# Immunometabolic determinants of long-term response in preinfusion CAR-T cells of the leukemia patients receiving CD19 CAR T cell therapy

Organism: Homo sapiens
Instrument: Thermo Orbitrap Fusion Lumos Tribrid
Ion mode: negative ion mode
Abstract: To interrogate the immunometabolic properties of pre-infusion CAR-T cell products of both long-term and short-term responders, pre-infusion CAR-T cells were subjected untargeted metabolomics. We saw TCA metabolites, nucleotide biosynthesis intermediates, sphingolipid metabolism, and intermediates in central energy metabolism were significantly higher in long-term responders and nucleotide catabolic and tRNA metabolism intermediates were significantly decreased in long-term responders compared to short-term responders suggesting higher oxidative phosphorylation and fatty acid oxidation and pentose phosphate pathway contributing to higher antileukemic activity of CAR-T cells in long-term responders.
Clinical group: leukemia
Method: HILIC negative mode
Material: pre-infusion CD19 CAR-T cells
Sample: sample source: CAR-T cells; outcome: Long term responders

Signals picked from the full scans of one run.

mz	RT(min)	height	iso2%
202.061	11.66	9.0e4	-
184.887	11.67	4.0e4	-
112.999	11.68	3.2e5	-
116.929	11.69	2.3e5	-
96.976	11.69	4.4e4	-
134.865	11.69	3.1e4	-
282.958	11.70	3.6e4	-
202.048	11.71	3.6e4	-
124.122	11.73	1.7e5	-
116.929	11.75	3.1e5	-
127.001	11.75	7.9e4	-
128.035	11.76	1.7e5	-
113.021	11.76	3.3e4	-
265.929	11.77	3.1e4	-
273.891	11.77	3.1e4	-
162.839	11.78	2.1e5	-
298.932	11.79	3.3e4	-
91.030	11.81	1.7e5	-
115.040	11.84	2.3e5	-
202.473	11.84	4.0e4	-
314.905	11.84	4.0e4	-
164.836	11.84	7.6e4	-
336.887	11.84	6.4e4	-
202.061	11.85	9.3e4	-
338.899	11.86	3.6e4	-
202.049	11.88	3.8e4	-
177.903	11.91	4.0e4	-
274.887	11.92	4.2e4	-
85.004	11.93	2.6e5	-
346.056	11.93	3.0e4	-
202.057	11.97	7.4e4	-
202.476	11.98	3.3e4	-
202.090	11.99	1.8e5	-
112.989	11.99	3.0e4	-
156.925	12.00	3.7e4	-
213.880	12.02	7.6e4	-
202.048	12.04	3.9e4	-
202.106	12.04	3.7e4	-
154.928	12.05	1.0e5	-
91.030	12.06	1.5e5	-
189.858	12.06	5.4e4	-
198.984	12.06	5.0e4	-
358.909	12.06	3.3e4	-
112.989	12.07	3.2e4	-
202.061	12.09	1.1e5	-
256.896	12.09	3.0e4	-
119.017	12.10	2.7e5	-
243.006	12.10	6.6e4	-
336.910	12.11	3.0e4	-
334.873	12.12	7.1e4	-
91.030	12.16	1.3e5	-
210.931	12.16	7.9e4	-
112.999	12.17	2.4e5	-
119.017	12.19	3.1e5	-
202.061	12.19	9.7e4	-
181.947	12.20	7.4e4	-
215.877	12.20	3.1e4	-
187.861	12.26	7.7e4	-
202.043	12.28	3.1e4	-
112.999	12.28	2.4e5	-
202.055	12.30	6.0e4	-
202.061	12.31	1.1e5	-
202.049	12.31	3.6e4	-
208.934	12.33	1.8e5	-
434.861	12.35	6.7e4	-
314.873	12.37	3.7e4	-
202.064	12.39	2.1e5	-
202.476	12.39	4.1e4	-
202.058	12.41	7.6e4	-
202.090	12.44	2.2e5	-
370.869	12.44	4.6e4	-
112.989	12.44	4.4e4	-
112.988	12.45	3.5e4	-
332.884	12.46	3.0e4	-
202.026	12.50	3.4e4	-
254.906	12.52	3.9e4	-
112.999	12.55	2.4e5	-
398.931	12.55	3.2e4	-
255.822	12.56	3.7e4	-
202.048	12.59	4.0e4	-
202.476	12.61	2.9e4	-
317.902	12.63	2.9e4	-
292.881	12.63	2.9e4	-
112.999	12.66	2.5e5	-
286.912	12.66	3.8e4	-
350.850	12.67	3.8e4	-
235.954	12.67	3.6e4	-
202.090	12.68	1.7e5	-
202.474	12.70	4.8e4	-
202.050	12.70	3.4e4	-
112.999	12.72	2.2e5	-
106.041	12.73	3.1e4	-
202.055	12.75	7.1e4	-
112.989	12.76	4.9e4	-
112.989	12.81	6.1e4	-
112.990	12.81	3.3e4	-
202.090	12.81	2.3e5	-
237.091	12.82	3.8e4	-
201.684	12.84	5.0e4	-
257.819	12.85	4.3e4	-
202.046	12.85	3.6e4	-
112.999	12.90	2.4e5	-
202.064	12.93	2.0e5	-
202.057	12.93	8.3e4	-
136.892	12.95	5.4e4	-
202.060	12.98	1.2e5	-
201.687	13.02	3.7e4	-
115.040	13.07	1.9e5	-
112.989	13.08	6.7e4	-
112.999	13.09	2.5e5	-
236.953	13.11	8.0e4	-
169.834	13.11	4.3e4	-
202.476	13.11	3.5e4	-
134.895	13.12	1.7e5	-
112.989	13.18	8.3e4	-
202.472	13.19	3.9e4	-
202.044	13.20	3.9e4	-
201.683	13.23	5.3e4	-
202.475	13.27	4.3e4	-
201.352	13.28	3.5e4	-
202.809	13.29	3.3e4	-
112.989	13.31	8.2e4	-
202.053	13.33	7.9e4	-
202.090	13.36	3.1e5	-
202.096	13.36	8.8e4	-
178.292	13.39	3.6e4	-
112.990	13.42	7.5e4	-
202.473	13.43	4.7e4	-
202.041	13.43	2.9e4	-
123.902	13.47	8.7e4	-
195.906	13.47	6.5e4	-
134.865	13.47	3.6e4	-
167.837	13.47	3.3e4	-
202.061	13.48	1.5e5	-
201.682	13.49	4.8e4	-
202.048	13.50	4.5e4	-
125.900	13.51	3.6e4	-
329.152	13.51	3.1e4	-
112.990	13.52	8.5e4	-
112.988	13.57	7.6e4	-
75.009	13.63	3.2e5	-
202.475	13.63	5.8e4	-
201.352	13.64	3.0e4	-
202.058	13.68	1.1e5	-
202.090	13.68	3.2e5	-
116.934	13.68	2.9e4	-
112.989	13.69	9.6e4	-
202.106	13.69	5.0e4	-
178.294	13.69	3.6e4	-
75.009	13.70	3.3e5	-
112.989	13.73	7.1e4	-
201.684	13.75	6.4e4	-
202.061	13.77	1.6e5	-
202.048	13.78	5.0e4	-
112.989	13.80	1.0e5	-
201.686	13.80	5.1e4	-
202.090	13.81	2.8e5	-
178.292	13.81	3.0e4	-
202.046	13.85	4.0e4	-
202.109	13.85	3.6e4	-
202.051	13.86	4.1e4	-
115.040	13.91	2.1e5	-
202.472	13.92	4.6e4	-
202.057	13.92	1.0e5	-
112.990	13.93	9.8e4	-
155.009	13.93	2.9e4	-
112.988	13.95	8.8e4	-
116.934	13.97	3.2e4	-
202.058	13.98	9.8e4	-
202.050	13.98	4.5e4	-
178.292	14.00	3.5e4	-
112.981	14.02	3.4e4	-
202.475	14.03	6.2e4	-
112.999	14.07	2.5e5	-
155.009	14.08	2.8e4	-
112.989	14.09	1.0e5	-
202.090	14.11	2.9e5	-
116.934	14.11	2.9e4	-
202.056	14.13	1.1e5	-
112.989	14.15	9.7e4	-
112.981	14.17	3.7e4	-
202.026	14.17	3.3e4	-
202.473	14.21	6.6e4	-
125.900	14.21	3.1e4	-
303.997	14.22	3.0e4	-
165.019	14.23	1.9e5	-
202.109	14.23	4.6e4	-
116.934	14.23	3.3e4	-
201.686	14.23	8.8e4	-
288.002	14.25	3.0e4	-
112.989	14.27	1.0e5	-
202.090	14.29	3.3e5	-
202.037	14.30	4.5e4	-
144.992	14.32	3.0e4	-
75.009	14.33	3.2e5	-
309.101	14.34	3.4e4	-
112.981	14.36	3.6e4	-
125.900	14.39	3.4e4	-
243.087	14.39	2.9e4	-
157.087	14.40	1.1e5	-
116.934	14.41	2.9e4	-
113.994	14.43	6.6e4	-
202.089	14.44	3.0e5	-
85.006	14.44	2.9e4	-
112.981	14.45	3.6e4	-
202.476	14.46	6.8e4	-
202.047	14.46	4.5e4	-
202.473	14.48	5.8e4	-
288.002	14.49	2.9e4	-
112.989	14.52	9.5e4	-
85.007	14.52	3.0e4	-
113.994	14.53	8.0e4	-
116.934	14.54	3.2e4	-
112.990	14.54	8.0e4	-
201.352	14.54	5.4e4	-
202.809	14.54	4.9e4	-
202.116	14.54	3.1e4	-
278.928	14.54	2.9e4	-
312.908	14.57	2.9e4	-
202.061	14.63	2.0e5	-
250.145	14.64	2.4e5	-
202.054	14.65	8.3e4	-
116.934	14.67	3.1e4	-
155.009	14.67	3.0e4	-
85.006	14.69	3.9e4	-
202.472	14.74	5.5e4	-
201.352	14.74	4.0e4	-
202.046	14.75	4.3e4	-
116.934	14.76	3.1e4	-
202.026	14.78	4.4e4	-
116.025	14.79	2.2e5	-
129.056	14.80	2.4e5	-
154.947	14.81	2.7e5	-
99.926	14.81	8.4e4	-
325.184	14.83	1.7e5	-
202.048	14.83	6.2e4	-
202.040	14.83	4.0e4	-
202.116	14.84	2.9e4	-
202.810	14.85	3.9e4	-
202.099	14.85	1.1e5	-
116.934	14.85	3.8e4	-
202.123	14.85	3.5e4	-
91.030	14.87	1.5e5	-
113.994	14.88	1.7e5	-
93.009	14.92	2.2e5	-
202.058	14.93	1.6e5	-
131.035	14.93	9.6e4	-
137.024	14.93	7.5e4	-
